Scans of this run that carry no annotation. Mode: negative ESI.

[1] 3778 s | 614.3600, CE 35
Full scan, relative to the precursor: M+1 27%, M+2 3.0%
[439.395,100.0];[288.147,28.9];[243.194,14.2];[260.136,14.0];[395.395,3.5];[401.266,3.4];[440.395,3.3];[569.526,2.5];[568.131,2.3];[312.230,2.2];[342.261,1.9];[270.106,1.8];[289.304,1.7];[553.000,1.6];[368.355,1.4];[282.868,1.3];[383.340,1.3];[510.539,1.1];[317.353,1.0];[469.375,1.0]

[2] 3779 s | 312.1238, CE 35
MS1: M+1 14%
[250.146,100.0];[176.040,58.0];[251.137,30.9];[164.054,28.2];[146.040,17.8];[147.021,17.5];[177.114,10.7];[294.144,10.1];[295.140,3.6];[268.050,3.6];[165.121,3.6];[147.996,2.3];[269.176,1.8];[203.122,1.7];[148.936,1.3]

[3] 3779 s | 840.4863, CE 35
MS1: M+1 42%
[709.432,100.0];[710.508,35.8];[665.462,14.7];[669.493,13.5];[579.398,13.4];[482.438,12.5];[492.454,7.2];[471.350,7.2];[666.553,5.8];[483.435,4.0];[670.571,3.9];[691.544,3.7];[796.640,3.7];[831.576,3.2];[580.453,3.0];[610.512,2.9];[538.478,2.8];[340.296,2.7];[570.439,2.5];[464.437,2.3];[493.540,2.2];[561.414,2.2];[571.553,1.8];[548.539,1.8];[520.449,1.8];[472.439,1.5];[692.489,1.2];[797.587,1.2];[822.493,1.2];[414.378,1.0];[637.587,1.0];[593.455,1.0]

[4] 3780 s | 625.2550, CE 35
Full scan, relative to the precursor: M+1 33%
[312.233,100.0];[250.211,3.4];[433.305,1.1]

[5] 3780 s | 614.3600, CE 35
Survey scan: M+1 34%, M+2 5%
[439.357,100.0];[288.132,28.4];[260.127,13.7];[243.108,11.3];[440.400,4.2];[569.626,3.1];[342.214,2.9];[401.236,2.8];[270.117,2.4];[356.270,2.4];[570.479,2.1];[525.507,2.1];[395.381,2.1];[312.263,1.8];[509.455,1.6];[229.263,1.5]

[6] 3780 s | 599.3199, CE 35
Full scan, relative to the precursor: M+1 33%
[283.340,100.0];[419.445,31.2];[240.941,18.4];[315.168,18.1];[581.266,6.6];[537.353,4.9];[223.051,3.4];[437.655,2.6];[485.770,2.5];[503.245,2.4];[479.566,2.3];[481.356,2.0];[308.138,1.9];[332.680,1.9];[447.199,1.8];[553.087,1.8];[555.339,1.7];[531.300,1.7];[484.064,1.7];[571.568,1.6];[556.588,1.6];[470.759,1.4];[339.131,1.4];[290.242,1.4];[313.087,1.3]

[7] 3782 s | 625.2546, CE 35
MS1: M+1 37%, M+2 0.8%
[312.215,100.0];[250.223,3.4]

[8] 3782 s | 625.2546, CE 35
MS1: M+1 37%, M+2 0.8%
[312.177,100.0];[313.289,27.4];[250.150,2.7];[251.155,1.4];[434.399,1.2]

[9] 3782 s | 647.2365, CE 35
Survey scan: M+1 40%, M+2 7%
[312.131,100.0];[250.172,4.7];[629.304,4.3]

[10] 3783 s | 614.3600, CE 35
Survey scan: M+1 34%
[439.412,100.0];[288.186,27.0];[260.240,22.4];[243.160,8.8];[395.347,4.4];[312.325,4.2];[569.570,4.1];[401.294,2.8];[174.174,1.9];[366.080,1.8];[270.205,1.7];[356.298,1.6];[368.231,1.5];[245.273,1.5];[525.338,1.3];[289.066,1.2];[373.244,1.1];[313.115,1.1];[578.435,1.1]

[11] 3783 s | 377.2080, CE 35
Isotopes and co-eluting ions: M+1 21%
[260.118,100.0];[242.065,73.1];[246.197,32.3];[315.207,31.4];[130.049,27.5];[116.026,23.5];[359.300,18.3];[228.122,10.7];[229.268,9.6];[333.325,8.8];[297.307,4.4];[341.059,3.7];[360.223,3.6];[317.276,2.7];[216.110,2.4];[202.096,2.0];[293.122,1.9];[287.070,1.7];[283.176,1.4];[341.936,1.4];[168.122,1.2];[343.336,1.2];[239.187,1.1];[223.248,1.1]

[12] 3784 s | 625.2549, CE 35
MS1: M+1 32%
[312.150,100.0];[250.123,3.1]

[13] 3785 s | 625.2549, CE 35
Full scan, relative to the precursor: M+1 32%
[312.173,100.0];[313.242,13.4];[250.296,3.0]

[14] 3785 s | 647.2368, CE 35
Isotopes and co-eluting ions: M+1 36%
[312.119,100.0];[629.235,6.3];[250.225,5.8];[334.138,1.5];[294.231,1.0]

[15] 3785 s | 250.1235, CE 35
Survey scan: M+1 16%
[145.969,100.0];[117.969,40.7];[158.063,10.3];[131.064,8.7];[223.129,4.3];[90.959,4.2];[221.085,3.1];[103.060,2.5];[193.131,2.1];[207.213,1.7];[159.107,1.6];[172.088,1.3];[128.052,1.2];[232.194,1.1]

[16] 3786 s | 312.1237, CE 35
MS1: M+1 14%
[252.159,100.0];[251.188,80.0];[177.091,51.1];[250.202,39.2];[176.091,36.4];[178.034,27.2];[147.037,25.2];[163.987,22.9];[165.065,21.2];[148.080,17.1];[146.015,14.6];[296.156,14.6];[166.140,10.2];[295.123,9.2];[148.946,7.9];[269.300,4.6];[270.216,4.0];[130.034,2.0];[103.036,1.4];[204.033,1.3];[150.036,1.2];[294.258,1.2]

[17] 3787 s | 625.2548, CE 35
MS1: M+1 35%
[312.155,100.0];[313.166,4.7];[250.272,3.4]

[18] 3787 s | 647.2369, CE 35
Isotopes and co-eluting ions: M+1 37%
[312.209,100.0];[250.155,7.5];[629.328,5.3];[333.995,1.4]

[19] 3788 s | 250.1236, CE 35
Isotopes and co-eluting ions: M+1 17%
[145.928,100.0];[118.047,43.9];[131.035,12.9];[158.067,11.3];[223.187,5.5];[221.163,4.9];[90.994,3.9];[102.875,3.7];[207.251,1.7];[193.204,1.6];[172.116,1.6];[232.234,1.4];[158.999,1.3]

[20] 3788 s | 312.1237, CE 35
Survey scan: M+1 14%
[252.155,100.0];[251.194,56.7];[177.038,43.0];[250.147,40.5];[176.037,30.3];[178.053,29.2];[146.994,21.0];[165.021,17.0];[148.018,16.1];[164.077,14.7];[296.140,13.6];[166.102,11.7];[146.021,10.6];[149.066,6.2];[270.182,5.0];[295.181,4.9];[118.889,1.9];[269.161,1.9];[150.023,1.7]

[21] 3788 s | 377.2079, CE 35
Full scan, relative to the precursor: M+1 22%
[260.192,100.0];[242.181,46.1];[315.348,37.6];[246.158,27.5];[116.010,25.2];[130.067,23.9];[359.379,15.4];[333.115,12.2];[228.151,10.2];[229.219,8.3];[164.193,4.5];[216.184,3.6];[360.195,2.6];[164.997,2.5];[297.148,2.5];[298.019,2.4];[298.879,1.4];[285.329,1.4];[349.362,1.3];[258.056,1.1]

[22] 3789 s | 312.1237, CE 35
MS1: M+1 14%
[252.242,100.0];[251.247,69.4];[177.062,51.2];[250.169,41.0];[176.069,35.2];[178.069,27.5];[164.016,21.2];[165.035,20.4];[147.046,19.3];[148.006,17.9];[145.992,17.2];[166.105,15.7];[296.221,12.9];[295.184,6.0];[149.042,5.7];[270.219,2.9];[269.319,2.2];[253.140,1.6];[118.872,1.4];[103.943,1.2];[102.981,1.2];[120.087,1.1];[151.014,1.0];[294.151,1.0]

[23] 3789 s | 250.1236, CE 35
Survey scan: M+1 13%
[146.070,100.0];[117.947,45.1];[130.868,12.3];[157.945,8.7];[221.148,5.3];[223.175,4.1];[90.877,4.0];[102.986,2.1];[159.051,2.0];[193.115,1.9];[207.072,1.8]

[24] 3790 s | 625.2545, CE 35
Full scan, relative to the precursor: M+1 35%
[313.183,100.0];[312.104,85.7];[314.221,63.0];[251.176,4.8];[609.346,2.2];[337.252,1.6];[250.182,1.6];[581.514,1.3];[252.310,1.0]

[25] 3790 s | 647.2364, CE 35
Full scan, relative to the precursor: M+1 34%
[312.213,100.0];[313.265,22.7];[250.102,5.1];[629.354,2.9];[251.212,1.6];[630.218,1.4]

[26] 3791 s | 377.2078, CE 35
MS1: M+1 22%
[260.184,100.0];[242.257,50.2];[315.318,30.3];[246.033,27.2];[116.068,23.2];[130.114,17.2];[359.279,15.0];[228.117,11.8];[333.389,10.9];[216.216,3.7];[164.084,3.4];[360.223,2.8];[197.134,2.4];[263.071,2.3];[317.233,1.9];[145.981,1.8];[165.017,1.6];[331.243,1.5];[341.269,1.3];[255.277,1.3];[213.163,1.1];[343.835,1.0];[287.148,1.0]

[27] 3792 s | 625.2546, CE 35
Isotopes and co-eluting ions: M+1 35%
[313.167,100.0];[312.182,81.1];[314.209,61.4];[251.214,4.6];[608.176,2.2];[252.063,1.5];[378.332,1.4];[609.321,1.3];[270.085,1.2]

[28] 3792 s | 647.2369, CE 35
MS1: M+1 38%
[312.178,100.0];[313.178,23.3];[250.169,5.2];[629.297,4.0];[630.273,2.4]

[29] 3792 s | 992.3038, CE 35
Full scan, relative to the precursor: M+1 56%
[679.333,100.0];[678.229,51.2];[861.562,45.0];[768.599,8.0];[817.614,7.8];[366.093,6.4];[862.679,6.3];[973.602,5.3];[339.240,3.9];[782.733,3.2];[534.437,3.1];[948.690,2.8];[522.451,2.8];[962.763,2.7];[660.268,2.6];[634.397,2.5];[945.446,2.4];[731.673,2.3];[383.111,2.1];[947.510,2.1];[724.425,1.9];[549.329,1.8];[336.235,1.6];[393.174,1.5];[688.962,1.4];[669.509,1.3];[635.823,1.2];[605.421,1.2];[715.473,1.2]

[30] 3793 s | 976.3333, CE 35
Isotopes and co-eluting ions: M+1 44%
[663.239,100.0];[645.245,16.0];[601.377,7.6];[627.346,4.6];[515.234,2.8];[600.638,2.0];[525.108,1.7];[583.276,1.7];[553.294,1.5];[507.314,1.5];[957.659,1.0]

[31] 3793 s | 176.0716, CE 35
[147.978,100.0];[71.882,39.8];[90.980,15.4];[117.949,13.2];[146.934,4.0];[116.026,3.2];[119.006,2.5];[83.866,1.2]

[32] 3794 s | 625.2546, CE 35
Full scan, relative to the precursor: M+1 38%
[312.167,100.0];[313.145,98.1];[314.240,40.0];[251.174,4.3];[250.193,3.1];[609.320,1.5];[581.015,1.1];[203.807,1.1];[582.429,1.1]

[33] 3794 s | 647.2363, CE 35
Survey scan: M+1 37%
[312.185,100.0];[313.197,21.8];[250.216,5.8];[629.232,3.6];[630.433,2.7];[251.202,1.0]

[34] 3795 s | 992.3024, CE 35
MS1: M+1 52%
[679.333,100.0];[861.502,82.9];[678.543,47.2];[605.509,26.6];[817.756,10.2];[948.478,7.6];[677.767,7.1];[589.805,7.0];[768.708,5.6];[538.415,5.3];[946.445,4.2];[366.317,4.0];[862.283,3.7];[664.524,3.7];[660.183,3.5];[649.027,3.1];[782.859,2.8];[843.604,2.7];[731.982,2.6];[750.770,2.5];[603.828,2.5];[359.223,2.4];[435.427,2.3];[593.537,2.2];[633.859,2.1];[573.261,1.9];[777.645,1.9];[863.449,1.8];[530.005,1.8];[723.592,1.7];[634.697,1.7];[637.463,1.6];[728.077,1.6];[647.361,1.6];[735.437,1.4];[439.233,1.3]

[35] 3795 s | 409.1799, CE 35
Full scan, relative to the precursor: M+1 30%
[278.165,100.0];[260.131,18.7];[130.057,14.0];[164.080,11.2];[365.338,7.5];[212.017,6.8];[244.116,5.2];[148.049,5.0];[347.345,4.8];[261.187,3.2];[242.173,3.1];[361.193,2.7];[366.231,2.6];[346.737,2.4];[391.405,2.2];[216.053,2.1];[262.115,1.7];[165.141,1.5];[157.934,1.5];[233.043,1.4];[178.091,1.2];[317.191,1.1]

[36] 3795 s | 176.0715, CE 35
[148.000,100.0];[71.965,36.7];[90.978,13.4];[118.049,12.6];[119.007,4.4];[116.011,2.5];[84.889,1.6];[132.896,1.5]

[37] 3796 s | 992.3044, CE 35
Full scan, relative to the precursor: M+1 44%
[679.307,100.0];[861.713,77.1];[768.466,42.5];[634.233,32.2];[678.336,24.4];[817.698,18.3];[339.342,17.5];[366.230,9.2];[700.553,7.9];[664.272,6.9]

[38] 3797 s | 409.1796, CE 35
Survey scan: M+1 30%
[278.123,100.0];[260.077,20.8];[163.976,14.5];[130.058,13.7];[365.208,11.0];[244.131,7.9];[347.246,7.4];[261.078,5.3];[148.051,5.3];[242.159,4.2];[186.144,3.8];[261.986,3.0];[212.180,2.7];[391.233,2.7];[147.039,2.4];[234.260,1.9];[361.289,1.9];[363.099,1.8];[390.261,1.6];[299.242,1.6];[373.325,1.3];[149.012,1.2];[178.079,1.1];[366.172,1.1];[216.063,1.0]

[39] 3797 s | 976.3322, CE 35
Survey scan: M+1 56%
[663.299,100.0];[645.329,22.2];[601.320,6.7];[627.363,3.2];[583.330,2.6];[515.210,2.0];[350.214,1.8];[571.257,1.3]

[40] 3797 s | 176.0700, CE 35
[147.974,100.0];[71.905,31.4];[90.894,14.5];[118.033,12.9];[116.023,3.6];[119.017,2.0];[83.946,1.7];[127.912,1.5];[133.004,1.2];[84.915,1.2];[145.991,1.1]

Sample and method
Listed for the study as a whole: food metagenome, blank sample
Mass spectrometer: LTQ-FT (Thermo Fisher Scientific)
Sample: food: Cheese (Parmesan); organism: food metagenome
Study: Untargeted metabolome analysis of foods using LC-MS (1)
